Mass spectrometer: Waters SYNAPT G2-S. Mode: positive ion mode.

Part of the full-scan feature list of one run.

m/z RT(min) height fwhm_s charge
485.231 6.93 7.1e3 17 1
123.044 6.93 5.3e3 25 -
468.220 6.93 3.8e3 12 -
365.192 6.93 2.6e3 17 -
437.212 7.01 9.5e4 20 1
467.149 7.01 9.2e4 12 -
409.146 7.01 3.1e4 17 -
414.298 7.01 2.3e4 17 1
255.210 7.01 2.2e4 22 -
341.247 7.01 1.2e4 12 -
251.127 7.01 1.0e4 12 -
393.149 7.01 7.8e3 22 -
479.222 7.01 7.5e3 17 -
372.218 7.01 6.8e3 12 -
217.031 7.01 3.9e3 22 -
453.180 7.01 2.9e3 25 -
203.105 7.01 2.7e3 37 -
344.187 7.07 3.7e3 17 -
459.194 7.15 4.5e3 29 -
250.177 7.15 3.8e3 12 -
467.221 7.15 3.4e3 32 -
591.309 7.21 1.6e4 12 -
137.059 7.21 1.3e4 17 -
357.277 7.21 1.0e4 17 -
288.288 7.21 7.9e3 7 -
523.283 7.21 4.7e3 17 -
513.263 7.27 3.7e4 12 -
279.230 7.27 7.0e3 20 -
169.122 7.27 2.9e3 28 -
455.260 7.27 2.8e3 15 -
355.261 7.35 4.3e4 15 -
319.188 7.35 9.4e3 17 -
301.178 7.35 8.6e3 32 -
469.237 7.35 4.4e3 17 -
519.252 7.41 1.0e5 17 -
419.201 7.41 3.7e4 17 1
343.223 7.41 1.4e4 32 -
203.179 7.41 1.3e4 13 -
441.183 7.41 7.5e3 17 -
147.116 7.41 5.3e3 17 -
237.147 7.49 4.9e4 17 -
277.139 7.49 7.6e3 17 -
397.181 7.49 5.6e3 17 -
449.249 7.54 3.2e3 20 -
357.202 7.62 2.7e4 15 -
317.209 7.62 1.0e4 28 -
423.196 7.62 5.1e3 12 -
316.319 7.62 4.6e3 15 -
209.117 7.62 3.7e3 24 -
350.252 7.62 3.0e3 24 1
505.274 7.68 1.4e4 20 -
139.987 7.68 2.8e3 166 -
421.218 7.74 5.7e3 12 -
433.180 7.74 2.7e3 40 -
435.196 7.82 2.6e4 28 -
259.165 7.82 2.8e3 16 -
337.103 8.01 4.8e4 20 -
307.187 8.01 4.8e3 16 -
332.329 8.01 4.2e3 12 1
359.238 8.09 3.2e4 12 1
241.176 8.21 3.9e3 23 -
473.247 8.21 3.7e3 23 -
237.147 8.29 4.0e3 16 -
235.168 8.42 1.4e4 21 -
289.152 8.42 9.3e3 16 -
360.359 8.42 3.3e3 16 -
365.134 8.56 6.8e4 12 1
269.207 8.62 8.1e3 16 -
335.217 8.62 7.2e3 16 1
421.229 8.62 6.7e3 12 -
313.233 8.62 3.3e3 16 -
335.123 8.68 6.1e4 12 1
351.097 8.68 1.1e4 12 -
595.346 8.68 6.1e3 20 -
579.350 8.68 4.6e3 15 -
279.192 8.68 3.7e3 20 1
610.351 8.68 3.4e3 15 -
536.641 8.68 3.1e3 12 -
317.207 8.68 2.9e3 15 -
301.139 8.75 5.6e4 13 -
661.389 8.75 4.9e3 13 -
507.290 8.75 3.3e3 20 -
639.376 8.75 2.5e3 13 -
573.339 8.81 3.2e3 13 -
283.223 8.95 3.7e3 17 1
228.231 8.95 2.5e3 17 -
331.222 9.03 2.2e4 15 -
375.248 9.03 1.5e4 15 -
313.212 9.03 8.6e3 15 1
309.201 9.15 3.6e3 15 1
487.356 9.23 3.6e3 20 1
297.238 9.28 4.8e4 16 1
341.264 9.28 3.9e4 16 1
385.289 9.28 3.0e4 16 1
429.315 9.28 2.8e4 16 1
473.340 9.28 1.3e4 21 -
399.305 9.28 7.7e3 21 1
443.331 9.28 6.8e3 20 1
184.888 9.42 3.5e3 97 -
311.254 9.50 7.5e4 15 1
355.280 9.50 1.7e4 15 1
170.096 9.50 5.9e3 250 1
215.124 9.50 3.3e3 250 -
144.101 9.50 2.6e3 81 1
427.300 9.50 2.5e3 12 -
337.233 9.56 2.5e4 12 -
226.950 9.56 4.7e3 170 -
229.140 9.61 4.9e3 266 -
325.269 9.83 1.2e4 16 1
369.295 9.89 1.2e4 16 1
413.321 9.89 1.0e4 16 -
457.347 9.89 6.1e3 24 -
301.210 10.02 7.7e3 24 -
550.625 10.02 3.1e3 20 -
173.078 10.43 1.0e4 262 -
393.295 10.62 2.9e4 13 1
413.263 10.62 9.8e3 20 1
441.294 11.08 4.8e3 28 1
493.347 11.41 2.7e3 24 -
610.180 12.19 5.9e3 16 1
521.377 12.46 3.6e3 20 -
684.196 12.52 2.4e3 21 1
685.431 12.85 5.4e3 11 1
467.201 12.92 4.6e3 24 1
124.086 13.19 8.3e3 255 -
217.104 13.19 5.9e3 262 -
371.160 13.19 3.4e3 20 1
216.922 13.25 3.9e3 17 -
230.140 13.25 3.8e3 17 1
242.924 13.31 9.9e3 15 -
194.117 13.31 4.2e3 15 -
103.955 13.31 2.6e3 56 -
101.950 13.45 5.1e3 12 -
113.963 13.72 1.6e4 41 -
137.987 13.85 9.3e3 55 1
191.939 13.91 4.6e3 67 -
130.966 13.91 3.5e3 43 -
112.955 13.99 3.2e3 55 -
